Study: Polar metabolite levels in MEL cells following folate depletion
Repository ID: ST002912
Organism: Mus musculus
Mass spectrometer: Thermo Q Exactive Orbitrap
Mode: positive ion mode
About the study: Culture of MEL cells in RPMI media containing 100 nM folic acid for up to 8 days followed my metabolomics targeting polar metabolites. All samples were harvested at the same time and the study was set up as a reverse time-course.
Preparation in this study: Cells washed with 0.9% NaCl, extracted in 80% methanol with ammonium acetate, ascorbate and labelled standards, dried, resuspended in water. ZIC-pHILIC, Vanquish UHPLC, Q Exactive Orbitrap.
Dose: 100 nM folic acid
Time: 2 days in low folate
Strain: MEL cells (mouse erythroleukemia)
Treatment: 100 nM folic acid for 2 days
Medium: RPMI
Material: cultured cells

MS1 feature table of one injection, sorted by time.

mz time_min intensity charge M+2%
289.114 11.42 1.8e5 - -
298.992 11.42 1.4e5 - -
340.010 11.42 1.2e5 - -
304.024 11.42 1.1e5 - -
449.076 11.44 4.4e5 1 8
177.050 11.44 3.8e5 - -
98.984 11.44 3.4e5 - -
243.072 11.44 3.1e5 - -
430.098 11.44 2.6e5 - -
243.644 11.44 2.3e5 - -
559.199 11.44 1.9e5 - -
175.144 11.44 1.6e5 - -
383.095 11.44 1.5e5 - -
635.143 11.44 1.4e5 - -
260.052 11.44 1.3e5 - -
453.083 11.44 1.1e5 1 -
543.048 11.44 1.1e5 - -
199.032 11.44 9.9e4 - -
156.990 11.44 9.8e4 - -
148.097 11.44 8.5e4 - -
298.052 11.44 8.4e4 - -
537.099 11.44 7.7e4 - -
284.053 11.44 7.4e4 - -
206.113 11.44 7.1e4 - -
397.096 11.46 2.6e5 - -
417.161 11.46 8.1e4 - -
334.035 11.48 5.9e5 1 5
140.995 11.48 3.5e5 - -
351.068 11.48 2.4e5 - -
204.027 11.48 1.5e5 - -
208.982 11.48 1.5e5 - -
375.094 11.48 1.4e5 - -
248.076 11.48 1.2e5 - -
548.058 11.48 9.4e4 - -
110.035 11.48 8.7e4 - -
305.000 11.48 8.5e4 - -
158.117 11.48 7.6e4 - -
484.276 11.49 7.2e5 - -
404.025 11.51 5.2e5 1 -
277.102 11.53 6.0e5 1 -
492.062 11.55 3.1e5 1 -
485.279 11.55 1.9e5 1 -
262.139 11.55 1.4e5 - -
206.152 11.55 8.8e4 - -
488.091 11.55 7.0e4 - -
336.140 11.57 2.2e5 1 -
290.145 11.59 6.6e5 1 -
291.082 11.59 2.8e5 - -
194.117 11.59 2.8e5 - -
374.155 11.59 1.3e5 1 -
313.063 11.59 9.9e4 - -
263.087 11.63 4.3e5 1 -
112.050 11.63 1.2e5 - -
204.147 11.63 6.9e4 - -
433.113 11.67 1.6e5 1 -
645.130 11.67 1.2e5 - -
142.948 11.67 8.1e4 - -
505.943 11.71 2.5e5 - -
360.140 11.71 1.3e5 1 -
489.978 11.71 1.2e5 - -
340.080 11.71 8.7e4 - -
506.993 11.71 8.1e4 - -
228.232 11.71 7.7e4 - -
449.986 11.71 7.4e4 - -
511.945 11.71 7.1e4 1 -
489.965 11.73 7.0e5 1 18
279.166 11.73 7.4e4 - -
388.030 11.75 3.3e5 1 -
290.098 11.75 1.7e5 1 -
527.925 11.75 7.5e4 - -
520.099 11.75 7.2e4 1 -
249.071 11.75 7.2e4 - -
746.098 11.82 2.2e5 1 -
257.233 11.82 1.1e5 - -
186.136 11.82 7.9e4 - -
371.265 11.84 2.5e5 - -
146.165 11.86 4.0e5 - -
180.086 11.86 4.0e5 - -
168.989 11.86 3.4e5 - -
162.076 11.86 3.0e5 - -
234.077 11.86 2.5e5 - -
157.170 11.86 2.3e5 - -
330.072 11.86 1.5e5 - -
638.143 11.86 1.4e5 - -
150.979 11.86 1.4e5 - -
745.201 11.86 1.3e5 - -
373.103 11.86 1.2e5 - -
245.233 11.86 1.1e5 - -
657.121 11.86 8.8e4 - -
669.078 11.86 8.6e4 - -
619.165 11.90 7.6e5 1 9
454.096 11.90 7.5e5 1 2
238.038 11.90 4.4e5 - -
308.082 11.90 4.3e5 1 -
651.106 11.90 2.9e5 1 -
484.116 11.90 2.1e5 1 -
250.051 11.90 1.2e5 - -
89.107 11.90 1.1e5 - -
306.075 11.90 7.5e4 - -
308.584 11.92 4.1e5 - -
352.053 11.92 1.0e5 - -
259.092 11.94 2.6e5 1 -
326.056 11.94 2.5e5 2 -
612.126 11.94 1.0e5 - -
590.089 11.98 6.4e5 1 -
278.086 11.98 8.2e4 - -
520.970 12.00 4.6e5 1 16
536.949 12.02 2.5e5 1 -
375.223 12.02 1.0e5 - -
488.090 12.02 6.9e4 - -
277.031 12.04 1.9e5 - -
294.058 12.04 7.1e4 - -
522.921 12.06 6.9e5 1 -
139.018 12.06 6.8e5 - -
276.195 12.06 6.1e5 - -
405.009 12.06 5.1e5 1 -
172.133 12.06 3.8e5 - -
259.021 12.06 3.5e5 - -
245.076 12.06 3.1e5 - -
123.040 12.06 2.8e5 - -
102.128 12.06 2.6e5 - -
188.115 12.06 2.5e5 - -
97.029 12.06 2.4e5 - -
968.942 12.06 2.3e5 - -
97.027 12.06 2.1e5 - -
578.924 12.06 1.8e5 - -
419.035 12.06 1.4e5 - -
140.997 12.06 1.0e5 - -
186.149 12.06 1.0e5 - -
212.087 12.06 9.9e4 - -
530.033 12.06 8.9e4 1 -
130.933 12.06 8.2e4 - -
240.142 12.06 8.1e4 - -
212.084 12.06 8.0e4 - -
561.968 12.06 7.8e4 - -
214.099 12.06 7.8e4 - -
230.139 12.06 7.7e4 - -
604.922 12.06 7.5e4 - -
524.955 12.07 4.0e5 1 18
540.932 12.07 3.0e5 1 -
416.985 12.07 2.3e5 - -
528.925 12.07 1.5e5 1 10
441.101 12.07 1.4e5 1 -
544.903 12.07 1.2e5 - -
506.959 12.09 5.7e5 - -
243.026 12.09 4.1e5 - -
384.402 12.09 2.0e5 1 -
537.898 12.09 1.7e5 - -
325.042 12.09 1.5e5 1 -
212.091 12.09 1.4e5 - -
426.990 12.09 8.4e4 - -
155.106 12.09 8.0e4 - -
253.102 12.09 7.9e4 - -
330.263 12.09 7.9e4 - -
182.023 12.09 7.8e4 - -
620.898 12.09 7.0e4 - -
434.996 12.11 9.3e4 - -
824.970 12.13 2.6e5 - -
225.015 12.13 2.2e5 - -
439.938 12.13 6.7e4 - -
383.399 12.15 6.8e5 - -
417.969 12.17 6.0e5 1 -
284.196 12.17 4.9e5 1 -
419.976 12.17 2.3e5 1 -
680.998 12.17 1.3e5 - -
846.943 12.17 9.9e4 - -
862.916 12.17 8.3e4 - -
343.007 12.19 1.3e5 - -
340.019 12.19 1.2e5 - -
372.237 12.19 1.2e5 - -
338.039 12.19 7.2e4 - -
127.039 12.21 1.2e5 - -
266.966 12.21 7.6e4 - -
292.982 12.23 7.0e5 1 -
400.969 12.23 9.7e4 - -
362.985 12.25 5.6e5 1 -
176.994 12.25 2.1e5 - -
218.974 12.25 1.8e5 - -
314.963 12.25 1.8e5 - -
358.029 12.25 1.8e5 - -
365.048 12.25 1.0e5 - -
344.206 12.25 9.0e4 1 -
227.175 12.25 8.9e4 - -
260.001 12.25 8.3e4 - -
177.948 12.25 7.9e4 - -
98.984 12.25 7.7e4 - -
172.097 12.25 7.3e4 - -
360.068 12.27 1.4e5 1 -
256.030 12.29 8.0e5 1 13
297.056 12.29 4.6e5 1 -
193.034 12.29 1.7e5 - -
139.002 12.29 1.2e5 - -
175.024 12.29 1.1e5 - -
147.029 12.29 1.0e5 - -
823.987 12.29 6.9e4 - -
272.007 12.31 6.2e5 1 -
313.034 12.31 2.6e5 1 -
274.040 12.31 1.8e5 - -
289.980 12.33 7.5e4 - -
423.008 12.33 7.5e4 - -
